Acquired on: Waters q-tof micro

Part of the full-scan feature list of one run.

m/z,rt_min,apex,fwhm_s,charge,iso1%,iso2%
871.708,5.83,1.5e3,3,-,-,-
337.277,5.83,1.4e3,2,-,-,-
972.642,5.83,1.3e3,1,-,-,-
828.590,5.83,4.0e3,3,1,49,-
874.689,5.83,3.9e3,3,1,52,-
861.681,5.83,2.3e3,3,1,82,19
880.611,5.83,3.9e3,4,-,-,-
633.489,5.83,2.7e3,2,-,-,-
907.622,5.83,2.2e3,2,1,38,-
848.680,5.83,2.2e3,3,-,-,-
855.602,5.83,2.2e3,2,-,-,-
618.522,5.83,1.8e3,1,-,-,-
640.575,5.83,1.4e3,2,-,-,-
659.502,5.84,5.6e3,2,1,35,12
341.305,5.84,3.2e3,3,1,30,-
758.601,5.84,2.7e3,4,-,-,-
698.255,5.84,2.7e3,2,1,65,58
643.529,5.84,6.4e3,3,1,45,16
874.670,5.84,3.7e3,2,-,-,-
660.503,5.84,2.2e3,2,1,29,-
806.600,5.84,1.5e3,3,-,-,-
932.639,5.84,1.5e3,2,-,-,-
783.608,5.84,4.0e3,2,-,-,-
669.542,5.84,2.0e3,3,1,62,-
841.698,5.84,1.9e3,4,-,-,-
708.504,5.84,1.4e3,2,-,-,-
685.516,5.85,1.6e3,1,-,-,-
836.542,5.85,1.3e3,9,-,-,-
890.662,5.85,5.4e3,5,-,-,-
759.610,5.85,1.4e3,2,-,-,-
852.682,5.86,5.4e3,3,-,-,-
840.697,5.86,5.4e3,3,-,-,-
734.569,5.86,1.8e3,4,1,41,-
846.664,5.86,1.5e3,2,-,-,-
602.587,5.86,4.7e3,3,-,-,-
876.652,5.86,3.8e3,2,-,-,-
808.623,5.86,1.9e3,2,-,-,-
845.686,5.86,1.3e3,1,-,-,-
784.607,5.86,1.7e3,2,-,-,-
893.609,5.86,1.6e3,2,-,-,-
877.641,5.87,1.0e4,2,1,65,-
828.668,5.87,3.9e3,3,-,-,-
852.636,5.87,3.9e3,3,-,-,-
848.656,5.87,3.3e3,3,1,45,-
872.621,5.87,3.0e3,3,1,42,-
891.662,5.87,2.7e3,5,-,-,-
846.690,5.87,2.1e3,2,-,-,-
916.673,5.88,2.5e3,4,1,58,-
836.550,5.88,1.3e3,3,-,-,-
704.667,5.89,9.4e3,3,1,49,13
762.635,5.89,8.6e3,2,1,47,10
784.624,5.89,2.2e3,4,-,-,-
808.653,5.89,3.3e3,3,-,-,-
790.628,5.90,5.8e3,2,-,-,-
389.305,5.90,2.3e3,3,1,36,-
690.657,5.90,2.0e3,1,-,-,-
667.503,5.90,1.4e3,2,1,64,-
790.670,5.90,3.8e3,2,-,-,-
313.273,5.90,2.2e3,3,-,-,-
667.512,5.90,1.9e3,3,1,46,-
746.589,5.90,1.4e3,1,-,-,-
621.488,5.90,1.9e3,2,1,44,-
720.564,5.90,1.6e3,5,-,-,-
651.535,5.90,1.4e3,1,1,65,-
822.600,5.91,3.9e3,3,-,-,-
605.512,5.91,2.2e3,2,-,-,-
616.563,5.91,3.3e3,3,1,47,-
632.537,5.91,3.2e3,2,-,-,-
708.508,5.91,3.2e3,22,1,54,-
659.594,5.91,1.5e3,1,-,-,-
918.690,5.91,1.5e3,3,-,-,-
830.663,5.91,2.7e3,4,-,-,-
846.592,5.91,1.6e3,2,1,59,-
838.558,5.91,1.6e3,6,1,52,-
652.633,5.91,1.5e3,3,1,45,-
576.573,5.92,3.8e3,3,1,31,-
898.670,5.92,3.3e3,2,1,50,-
808.624,5.92,2.4e3,2,-,-,-
709.509,5.92,1.8e3,4,-,-,-
796.610,5.92,1.6e3,1,-,-,-
823.605,5.92,1.8e3,5,-,-,-
785.620,5.92,1.6e3,3,-,-,-
791.654,5.92,1.4e3,1,-,-,-
996.743,5.92,1.3e3,2,1,61,-
678.651,5.92,3.8e3,2,1,35,-
620.598,5.92,3.4e3,3,1,58,-
794.608,5.92,2.6e3,2,-,-,-
669.542,5.93,7.8e3,3,1,51,14
685.517,5.93,6.8e3,3,1,49,20
658.552,5.93,3.8e3,3,-,-,-
338.341,5.93,2.8e3,19,-,-,-
679.647,5.93,1.8e3,3,-,-,-
647.556,5.93,1.8e3,2,-,-,-
643.607,5.93,1.5e3,1,-,-,-
642.579,5.93,7.9e3,3,1,43,-
602.586,5.93,6.9e3,2,1,46,-
826.635,5.93,6.7e3,4,-,-,-
648.627,5.93,5.2e3,2,-,-,-
804.590,5.93,3.2e3,2,1,44,20
620.594,5.93,3.0e3,3,-,-,-
664.624,5.93,1.4e3,2,-,-,-
868.706,5.93,5.9e3,2,-,-,-
664.586,5.93,5.0e3,3,1,47,-
628.624,5.93,1.9e3,2,-,-,-
690.604,5.93,1.8e3,3,-,-,-
630.613,5.94,3.6e3,6,1,45,-
665.584,5.94,2.0e3,3,-,-,-
720.581,5.94,1.5e3,1,-,-,-
655.562,5.94,1.5e3,2,-,-,-
826.624,5.94,6.7e3,2,1,41,-
649.635,5.94,2.4e3,2,-,-,-
771.568,5.94,2.1e3,3,1,48,-
677.546,5.94,1.7e3,2,1,58,-
827.695,5.95,5.5e3,3,1,54,16
868.736,5.95,3.7e3,1,1,50,-
607.561,5.95,2.3e3,2,1,46,-
695.555,5.95,2.0e3,2,-,-,-
659.555,5.95,1.6e3,3,-,-,-
692.609,5.95,1.5e3,3,-,-,-
796.586,5.95,3.1e3,4,1,43,-
921.712,5.95,2.3e3,4,-,-,-
874.657,5.95,2.2e3,2,1,64,-
744.589,5.95,2.0e3,4,-,-,-
770.567,5.95,4.2e3,2,1,50,24
804.646,5.95,2.4e3,3,1,50,-
746.597,5.95,1.8e3,7,-,-,-
711.530,5.95,1.8e3,5,1,41,23
786.596,5.95,1.4e3,2,-,-,-
796.577,5.96,2.2e3,2,1,62,-
693.524,5.96,1.8e3,3,-,-,-
673.514,5.96,2.3e3,3,1,46,-
652.581,5.96,1.4e3,3,-,-,-
906.707,5.96,2.2e3,2,-,-,-
920.710,5.97,4.5e3,4,-,-,-
632.527,5.97,2.3e3,4,-,-,-
812.694,5.97,1.4e3,1,-,-,-
685.434,5.97,1.4e3,12,-,-,-
627.567,5.97,1.3e3,3,-,-,-
647.501,5.97,4.9e3,4,1,41,-
313.275,5.97,2.0e3,1,1,25,-
878.688,5.97,1.8e3,3,-,-,-
761.581,5.98,1.7e3,8,-,-,-
878.653,5.98,1.4e3,1,-,-,-
653.549,5.98,5.9e3,3,1,48,12
669.525,5.98,4.7e3,3,-,-,-
905.667,5.98,3.7e3,2,-,-,-
906.682,5.98,3.4e3,3,-,-,-
842.716,5.98,2.7e3,3,1,57,-
626.573,5.98,2.5e3,4,-,-,-
605.512,5.98,2.4e3,1,1,38,-
1022.765,5.98,1.4e3,3,-,-,-
853.660,5.99,7.8e3,2,1,41,-
826.659,5.99,7.0e3,3,-,-,-
631.558,5.99,6.9e3,2,1,38,12
858.681,5.99,2.1e3,3,-,-,-
621.488,5.99,1.6e3,2,-,-,-
326.378,5.99,1.4e3,25,-,-,-
822.623,5.99,1.0e4,3,1,51,-
830.663,5.99,1.0e4,3,1,53,-
766.654,5.99,9.9e3,3,1,57,20
810.691,5.99,2.8e3,2,-,-,-
604.599,5.99,2.1e3,2,1,43,-
1022.752,5.99,1.3e3,2,1,102,-
946.716,6.00,2.1e3,2,-,-,-
856.679,6.00,1.1e4,3,1,61,-
628.603,6.00,1.1e4,2,1,48,17
800.636,6.00,1.0e4,2,-,-,-
646.612,6.00,6.5e3,2,1,43,-
840.685,6.00,1.5e3,4,-,-,-
684.568,6.00,8.3e3,3,1,46,20
882.690,6.00,2.2e3,3,1,67,-
878.665,6.00,2.1e3,2,-,-,-
786.613,6.00,1.5e3,3,-,-,-
704.665,6.01,5.8e3,2,1,55,16
622.612,6.01,3.2e3,5,1,36,-
833.235,6.01,1.4e3,2,-,-,-
690.649,6.01,1.3e3,2,-,-,-
749.597,6.01,1.3e3,1,-,-,-
801.664,6.01,6.8e3,3,-,-,-
784.611,6.01,2.6e3,1,-,-,-
834.241,6.01,1.4e3,2,-,-,-
647.622,6.01,2.4e3,2,-,-,-
973.753,6.01,2.3e3,1,-,-,-
850.671,6.02,4.5e3,5,-,-,-
670.602,6.02,2.1e3,1,-,-,-
800.646,6.02,9.4e3,4,-,-,-
944.710,6.02,5.9e3,2,1,67,-
972.733,6.02,2.0e3,3,-,-,-
946.726,6.03,3.3e3,4,1,58,-
972.743,6.03,3.3e3,3,-,-,-
868.681,6.03,1.9e3,2,-,-,-
849.677,6.03,4.0e3,3,-,-,-
711.531,6.03,4.8e3,3,1,42,16
695.556,6.03,4.1e3,3,1,49,17
812.671,6.03,3.6e3,3,-,-,-
690.604,6.03,2.7e3,3,-,-,-
841.709,6.03,2.2e3,5,-,-,-
805.656,6.04,3.0e3,3,-,-,-
775.631,6.04,2.8e3,3,1,51,-
880.709,6.04,1.8e3,3,-,-,-
